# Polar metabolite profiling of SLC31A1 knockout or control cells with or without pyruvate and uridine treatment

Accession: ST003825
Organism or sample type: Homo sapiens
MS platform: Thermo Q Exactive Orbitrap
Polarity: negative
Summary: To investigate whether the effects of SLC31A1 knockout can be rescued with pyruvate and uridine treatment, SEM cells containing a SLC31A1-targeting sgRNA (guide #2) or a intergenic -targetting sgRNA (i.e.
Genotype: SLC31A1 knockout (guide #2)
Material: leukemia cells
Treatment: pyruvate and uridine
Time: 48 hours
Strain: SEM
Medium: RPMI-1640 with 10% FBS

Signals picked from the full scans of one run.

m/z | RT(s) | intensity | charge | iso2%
291.009 | 472 | 9.1e4 | - | -
242.176 | 472 | 7.7e4 | - | -
341.019 | 473 | 1.5e6 | 1 | -
185.009 | 473 | 1.3e6 | - | -
117.019 | 473 | 1.3e6 | - | -
263.058 | 473 | 1.2e6 | - | -
487.040 | 473 | 7.5e5 | 1 | -
249.042 | 473 | 4.6e5 | - | -
369.085 | 473 | 4.0e5 | - | -
376.050 | 473 | 3.4e5 | - | -
418.996 | 473 | 2.9e5 | - | -
229.959 | 473 | 2.4e5 | - | -
340.079 | 473 | 2.3e5 | - | -
371.030 | 473 | 2.1e5 | - | -
144.002 | 473 | 2.0e5 | - | -
394.009 | 473 | 1.8e5 | - | -
351.056 | 473 | 1.7e5 | - | -
248.046 | 473 | 1.7e5 | - | -
229.083 | 473 | 9.4e4 | - | -
323.027 | 473 | 9.1e4 | - | -
455.116 | 473 | 8.6e4 | - | -
443.105 | 473 | 8.6e4 | - | -
338.972 | 473 | 7.8e4 | - | -
320.998 | 475 | 1.5e6 | - | -
134.986 | 475 | 4.7e5 | - | -
354.069 | 475 | 3.3e5 | - | -
423.078 | 475 | 1.7e5 | - | -
441.090 | 475 | 1.5e5 | - | -
347.062 | 475 | 1.3e5 | - | -
405.087 | 475 | 1.3e5 | - | -
413.094 | 475 | 1.2e5 | - | -
367.089 | 475 | 1.1e5 | - | -
325.059 | 475 | 9.2e4 | - | -
329.073 | 476 | 1.6e6 | 1 | -
71.014 | 476 | 1.5e6 | - | -
313.024 | 476 | 1.2e6 | - | -
226.013 | 476 | 8.7e5 | - | -
321.047 | 476 | 8.6e5 | - | -
338.078 | 476 | 4.9e5 | - | -
230.067 | 476 | 4.0e5 | - | -
197.808 | 476 | 3.2e5 | - | -
295.013 | 476 | 2.7e5 | - | -
293.069 | 476 | 2.5e5 | - | -
323.009 | 476 | 2.4e5 | - | -
459.045 | 476 | 2.1e5 | - | -
237.062 | 476 | 2.0e5 | - | -
343.035 | 476 | 2.0e5 | 1 | -
291.072 | 476 | 1.8e5 | - | -
331.088 | 476 | 1.7e5 | - | -
372.079 | 476 | 1.7e5 | - | -
377.054 | 476 | 1.6e5 | - | -
419.996 | 476 | 1.4e5 | - | -
512.041 | 476 | 1.4e5 | - | -
355.035 | 476 | 1.1e5 | - | -
363.057 | 476 | 1.1e5 | - | -
485.029 | 476 | 1.1e5 | - | -
243.063 | 476 | 1.0e5 | - | -
316.991 | 477 | 1.3e6 | 1 | 15
357.068 | 477 | 1.3e5 | - | -
322.002 | 477 | 1.2e5 | - | -
219.051 | 478 | 1.0e6 | - | -
154.999 | 478 | 7.3e5 | - | -
189.041 | 478 | 3.8e5 | - | -
141.019 | 478 | 2.7e5 | - | -
246.047 | 478 | 2.2e5 | - | -
322.995 | 478 | 1.2e5 | - | -
274.076 | 478 | 1.2e5 | - | -
279.059 | 479 | 1.2e6 | - | -
320.063 | 479 | 3.7e5 | - | -
391.001 | 479 | 3.3e5 | - | -
262.065 | 479 | 2.5e5 | - | -
314.026 | 479 | 2.3e5 | - | -
343.068 | 479 | 1.2e5 | - | -
247.026 | 479 | 1.2e5 | - | -
366.970 | 479 | 1.0e5 | - | -
285.038 | 479 | 9.5e4 | - | -
135.071 | 481 | 1.5e6 | - | -
249.025 | 481 | 1.4e6 | - | -
361.078 | 481 | 4.0e5 | - | -
228.010 | 481 | 3.2e5 | - | -
391.066 | 481 | 1.8e5 | - | -
322.049 | 481 | 1.7e5 | - | -
365.074 | 481 | 1.6e5 | - | -
349.059 | 481 | 1.5e5 | - | -
458.069 | 481 | 1.4e5 | - | -
292.087 | 481 | 1.3e5 | - | -
305.033 | 481 | 1.2e5 | - | -
469.031 | 482 | 1.4e5 | - | -
441.034 | 482 | 1.2e5 | - | -
154.015 | 482 | 1.2e6 | - | -
210.983 | 482 | 7.1e5 | - | -
149.046 | 482 | 5.8e5 | - | -
273.073 | 482 | 4.5e5 | - | -
158.994 | 482 | 3.7e5 | - | -
343.052 | 482 | 3.1e5 | - | -
216.993 | 482 | 3.0e5 | - | -
218.031 | 482 | 2.9e5 | - | -
326.073 | 482 | 2.5e5 | - | -
348.057 | 482 | 2.3e5 | - | -
312.066 | 482 | 2.3e5 | - | -
276.988 | 482 | 2.0e5 | - | -
403.556 | 482 | 1.8e5 | - | -
319.080 | 482 | 1.8e5 | - | -
341.074 | 482 | 1.7e5 | - | -
578.949 | 482 | 1.5e5 | - | -
118.051 | 484 | 1.3e6 | - | -
285.025 | 484 | 4.7e5 | - | -
183.007 | 484 | 3.9e5 | - | -
351.094 | 484 | 3.9e5 | - | -
305.016 | 484 | 2.7e5 | - | -
72.993 | 484 | 2.7e5 | - | -
371.047 | 484 | 2.5e5 | - | -
379.034 | 484 | 2.1e5 | - | -
331.029 | 484 | 1.8e5 | - | -
315.057 | 484 | 1.6e5 | - | -
357.058 | 484 | 1.5e5 | - | -
392.091 | 484 | 1.5e5 | - | -
393.068 | 484 | 1.4e5 | - | -
350.079 | 484 | 1.3e5 | - | -
225.041 | 484 | 1.3e5 | - | -
365.054 | 485 | 1.1e6 | 1 | -
214.997 | 485 | 9.5e5 | - | -
130.023 | 485 | 9.4e5 | - | -
390.036 | 485 | 5.2e5 | - | -
288.041 | 485 | 4.7e5 | - | -
403.062 | 485 | 3.0e5 | - | -
375.999 | 485 | 2.6e5 | - | -
395.064 | 485 | 2.5e5 | - | -
202.973 | 485 | 2.2e5 | - | -
339.058 | 485 | 2.2e5 | - | -
404.044 | 485 | 1.9e5 | - | -
382.064 | 485 | 1.7e5 | - | -
401.058 | 485 | 1.6e5 | - | -
323.079 | 486 | 1.6e5 | 1 | 90
299.022 | 486 | 1.4e5 | - | -
391.033 | 487 | 1.2e6 | 1 | -
336.058 | 487 | 1.1e6 | - | -
148.022 | 487 | 5.3e5 | - | -
86.001 | 487 | 4.1e5 | - | -
200.020 | 487 | 2.8e5 | - | -
316.036 | 487 | 2.5e5 | - | -
116.035 | 487 | 2.4e5 | - | -
201.052 | 487 | 2.2e5 | - | -
312.066 | 487 | 1.8e5 | - | -
426.937 | 487 | 1.8e5 | - | -
230.986 | 487 | 1.3e5 | - | -
290.069 | 487 | 1.3e5 | - | -
362.041 | 488 | 6.2e5 | - | -
497.025 | 488 | 7.7e4 | - | -
373.079 | 488 | 6.7e5 | - | -
140.983 | 488 | 6.5e5 | - | -
345.028 | 488 | 4.6e5 | 1 | -
364.058 | 488 | 3.3e5 | - | -
124.988 | 488 | 2.5e5 | - | -
228.000 | 488 | 1.8e5 | - | -
321.082 | 488 | 1.5e5 | 1 | -
664.120 | 488 | 1.3e5 | - | -
247.994 | 488 | 1.2e5 | - | -
379.070 | 489 | 1.9e5 | - | -
586.994 | 489 | 1.1e5 | - | -
289.038 | 490 | 1.5e6 | 1 | -
145.063 | 490 | 1.4e6 | - | -
145.033 | 490 | 6.4e5 | - | -
317.033 | 490 | 6.1e5 | - | -
235.046 | 490 | 5.9e5 | - | -
100.040 | 490 | 5.3e5 | - | -
358.040 | 490 | 3.2e5 | - | -
362.054 | 490 | 2.5e5 | - | -
86.025 | 490 | 2.0e5 | - | -
321.064 | 490 | 1.8e5 | - | -
307.031 | 490 | 1.8e5 | - | -
309.083 | 490 | 1.3e5 | - | -
513.026 | 490 | 1.2e5 | - | -
222.992 | 490 | 1.1e5 | - | -
397.101 | 490 | 1.1e5 | - | -
354.057 | 490 | 1.0e5 | - | -
334.059 | 491 | 6.3e5 | - | -
134.988 | 491 | 5.5e5 | - | -
248.973 | 491 | 2.8e5 | - | -
279.072 | 491 | 2.2e5 | - | -
374.081 | 491 | 1.7e5 | - | -
367.090 | 491 | 1.5e5 | 1 | -
325.078 | 491 | 1.4e5 | - | -
506.981 | 491 | 1.3e5 | - | -
333.063 | 491 | 1.3e5 | - | -
318.065 | 491 | 1.3e5 | - | -
245.078 | 491 | 1.2e5 | - | -
276.073 | 491 | 1.2e5 | - | -
246.034 | 491 | 1.2e5 | - | -
293.176 | 491 | 1.1e5 | - | -
368.073 | 491 | 9.2e4 | - | -
163.032 | 493 | 3.6e5 | - | -
206.031 | 493 | 3.2e5 | - | -
135.073 | 493 | 3.1e5 | - | -
144.002 | 493 | 1.7e5 | - | -
297.047 | 493 | 1.2e5 | - | -
378.074 | 493 | 1.1e5 | - | -
356.056 | 493 | 9.3e4 | - | -
230.987 | 493 | 9.0e4 | - | -
303.050 | 493 | 8.8e4 | - | -
291.009 | 493 | 8.6e4 | - | -
161.009 | 494 | 1.5e6 | - | -
305.052 | 494 | 1.0e6 | - | -
155.000 | 494 | 7.8e5 | - | -
121.030 | 494 | 4.6e5 | - | -
178.992 | 494 | 3.6e5 | - | -
253.057 | 494 | 3.3e5 | 1 | -
148.994 | 494 | 3.2e5 | - | -
166.015 | 494 | 2.6e5 | - | -
292.068 | 494 | 2.1e5 | - | -
183.030 | 494 | 1.6e5 | - | -
283.067 | 494 | 9.0e4 | - | -
359.063 | 494 | 8.8e4 | - | -
380.065 | 494 | 8.7e4 | - | -
290.088 | 494 | 8.7e4 | - | -
350.055 | 494 | 8.6e4 | - | -
227.202 | 494 | 8.1e4 | - | -
201.041 | 496 | 5.8e5 | - | -
279.059 | 496 | 4.2e5 | - | -
323.043 | 496 | 3.9e5 | - | -
172.025 | 496 | 3.6e5 | - | -
351.038 | 496 | 3.1e5 | - | -
327.058 | 496 | 2.8e5 | - | -
200.998 | 496 | 2.4e5 | - | -
141.980 | 496 | 2.0e5 | - | -
164.989 | 496 | 2.0e5 | - | -
228.010 | 496 | 1.6e5 | - | -
283.046 | 496 | 1.6e5 | - | -
405.087 | 496 | 1.6e5 | - | -
222.992 | 496 | 1.4e5 | - | -
239.004 | 496 | 1.1e5 | - | -
350.042 | 496 | 1.0e5 | - | -
479.084 | 496 | 9.1e4 | - | -
325.066 | 496 | 8.0e4 | - | -
361.058 | 496 | 7.8e4 | - | -
151.004 | 497 | 1.4e6 | - | -
163.018 | 497 | 3.0e5 | - | -
215.033 | 497 | 2.7e5 | - | -
123.009 | 497 | 2.5e5 | - | -
114.020 | 497 | 2.4e5 | - | -
157.124 | 497 | 2.2e5 | - | -
127.999 | 497 | 2.2e5 | - | -
179.020 | 497 | 1.9e5 | - | -
267.072 | 497 | 1.8e5 | - | -
193.035 | 497 | 1.7e5 | - | -
311.052 | 497 | 1.6e5 | - | -
423.079 | 497 | 1.5e5 | 1 | -
467.085 | 497 | 1.4e5 | - | -
163.080 | 497 | 1.2e5 | - | -
121.041 | 497 | 1.2e5 | - | -
397.079 | 497 | 1.2e5 | - | -
421.080 | 497 | 9.5e4 | - | -
466.088 | 497 | 8.9e4 | - | -
407.064 | 497 | 7.7e4 | - | -
344.032 | 497 | 7.6e4 | - | -
141.019 | 499 | 2.2e5 | - | -
166.999 | 499 | 2.0e5 | - | -
159.030 | 499 | 2.0e5 | - | -
189.041 | 499 | 1.8e5 | - | -
118.030 | 499 | 1.6e5 | - | -
349.040 | 499 | 1.4e5 | - | -
263.089 | 499 | 1.3e5 | - | -
375.076 | 499 | 1.2e5 | - | -
334.090 | 499 | 9.0e4 | - | -
382.965 | 499 | 9.0e4 | - | -
313.038 | 499 | 7.9e4 | - | -
152.989 | 500 | 9.8e5 | - | -
138.986 | 500 | 4.9e5 | - | -
229.987 | 500 | 4.4e5 | - | -
145.063 | 500 | 3.9e5 | - | -
201.052 | 500 | 3.7e5 | - | -
350.976 | 500 | 3.3e5 | - | -
363.094 | 500 | 1.8e5 | - | -
593.101 | 500 | 1.8e5 | - | -
563.950 | 500 | 1.7e5 | - | -
114.056 | 500 | 1.7e5 | - | -
275.014 | 500 | 1.6e5 | - | -
586.994 | 500 | 1.3e5 | - | -
280.029 | 500 | 1.3e5 | - | -
260.993 | 500 | 1.2e5 | - | -
293.176 | 500 | 9.4e4 | - | -
487.095 | 500 | 9.0e4 | - | -
250.065 | 500 | 8.4e4 | - | -
229.959 | 500 | 8.3e4 | - | -
229.083 | 500 | 8.2e4 | - | -
246.062 | 500 | 7.7e4 | - | -
377.054 | 500 | 7.6e4 | - | -
331.068 | 502 | 6.7e5 | - | -
351.075 | 502 | 2.7e5 | - | -
155.035 | 502 | 2.6e5 | - | -
137.025 | 502 | 2.2e5 | - | -
381.050 | 502 | 1.9e5 | - | -
74.025 | 502 | 1.9e5 | - | -
279.072 | 502 | 1.9e5 | - | -
93.035 | 502 | 1.8e5 | - | -
145.029 | 502 | 1.7e5 | - | -
250.029 | 502 | 1.3e5 | - | -
292.088 | 502 | 1.2e5 | - | -
495.079 | 502 | 1.1e5 | - | -
112.004 | 502 | 8.5e4 | - | -
393.069 | 502 | 8.2e4 | - | -
361.041 | 502 | 7.9e4 | - | -
433.062 | 502 | 7.6e4 | - | -
112.988 | 503 | 5.5e5 | - | -
252.034 | 503 | 1.1e5 | - | -
515.089 | 503 | 1.1e5 | - | -
321.028 | 503 | 9.7e4 | - | -
242.176 | 503 | 8.8e4 | - | -
115.040 | 503 | 8.6e4 | - | -
371.020 | 504 | 1.3e6 | 1 | -
237.062 | 505 | 9.6e5 | 1 | -
215.056 | 505 | 2.8e5 | - | -
264.073 | 505 | 2.2e5 | - | -
226.018 | 505 | 1.8e5 | 1 | -
144.030 | 505 | 1.8e5 | - | -
402.014 | 505 | 1.7e5 | 1 | -
319.079 | 505 | 1.6e5 | - | -
214.997 | 505 | 1.4e5 | - | -
146.024 | 505 | 1.3e5 | - | -
123.056 | 505 | 1.2e5 | - | -
317.051 | 505 | 1.2e5 | - | -
380.065 | 505 | 1.1e5 | - | -
101.005 | 505 | 1.0e5 | - | -
319.031 | 505 | 9.8e4 | - | -
607.940 | 505 | 8.2e4 | - | -
231.062 | 506 | 4.0e5 | - | -
145.009 | 506 | 1.5e6 | - | -
125.024 | 506 | 3.5e5 | - | -
234.062 | 506 | 3.0e5 | - | -
207.051 | 506 | 2.1e5 | - | -
176.028 | 506 | 2.1e5 | - | -
108.004 | 506 | 1.9e5 | - | -
221.067 | 506 | 1.8e5 | - | -
293.069 | 506 | 1.4e5 | - | -
138.986 | 506 | 1.2e5 | - | -
371.064 | 506 | 1.1e5 | - | -
594.105 | 506 | 9.6e4 | - | -
384.069 | 506 | 7.9e4 | - | -
168.013 | 508 | 1.4e6 | - | -
155.000 | 508 | 9.8e5 | - | -
145.009 | 508 | 9.8e5 | - | -
135.056 | 508 | 2.7e5 | - | -
212.002 | 508 | 2.6e5 | - | -
110.025 | 508 | 2.4e5 | - | -
196.055 | 508 | 2.2e5 | - | -
134.989 | 508 | 2.2e5 | - | -
143.035 | 508 | 2.2e5 | - | -
111.020 | 508 | 1.6e5 | - | -
325.042 | 508 | 1.3e5 | - | -
373.017 | 508 | 9.7e4 | - | -
238.979 | 508 | 9.3e4 | - | -
224.996 | 508 | 9.3e4 | - | -
489.089 | 508 | 9.2e4 | - | -
387.058 | 508 | 8.9e4 | - | -
382.983 | 508 | 8.8e4 | - | -
429.089 | 508 | 8.3e4 | - | -
364.097 | 508 | 7.6e4 | - | -
294.084 | 508 | 7.5e4 | - | -
203.020 | 509 | 1.2e6 | - | -
353.071 | 509 | 5.4e5 | 1 | -
255.992 | 509 | 3.4e5 | - | -
193.036 | 509 | 3.1e5 | - | -
233.067 | 509 | 2.4e5 | - | -
355.034 | 509 | 1.8e5 | 1 | -
109.041 | 509 | 1.5e5 | - | -
401.057 | 509 | 1.5e5 | - | -
368.090 | 509 | 1.3e5 | - | -
431.076 | 509 | 1.1e5 | - | -
395.046 | 509 | 1.1e5 | - | -
319.067 | 509 | 1.0e5 | - | -
321.066 | 509 | 7.8e4 | - | -
229.997 | 509 | 7.6e4 | - | -
291.072 | 511 | 7.7e5 | - | -
369.085 | 511 | 7.0e5 | - | -
123.061 | 511 | 3.2e5 | - | -
333.046 | 511 | 3.2e5 | - | -
187.023 | 511 | 2.3e5 | - | -
179.020 | 511 | 2.2e5 | - | -
329.073 | 511 | 2.1e5 | - | -
269.014 | 511 | 1.8e5 | - | -
127.040 | 511 | 1.5e5 | - | -
222.999 | 511 | 1.4e5 | - | -
411.098 | 511 | 1.3e5 | 1 | -
476.085 | 511 | 8.4e4 | - | -
325.024 | 511 | 8.1e4 | - | -
382.965 | 511 | 7.9e4 | - | -
445.100 | 511 | 7.6e4 | 1 | -
383.986 | 512 | 1.0e5 | - | -
71.014 | 512 | 1.3e6 | - | -
154.062 | 512 | 6.6e5 | - | -
357.068 | 512 | 5.3e5 | 1 | -
122.991 | 512 | 2.5e5 | - | -
127.999 | 512 | 1.8e5 | - | -
408.060 | 512 | 1.6e5 | - | -
364.069 | 512 | 1.3e5 | - | -
303.466 | 512 | 1.3e5 | - | -
345.068 | 512 | 1.3e5 | - | -
378.066 | 512 | 1.3e5 | - | -
262.057 | 512 | 1.2e5 | - | -
237.125 | 512 | 1.1e5 | - | -
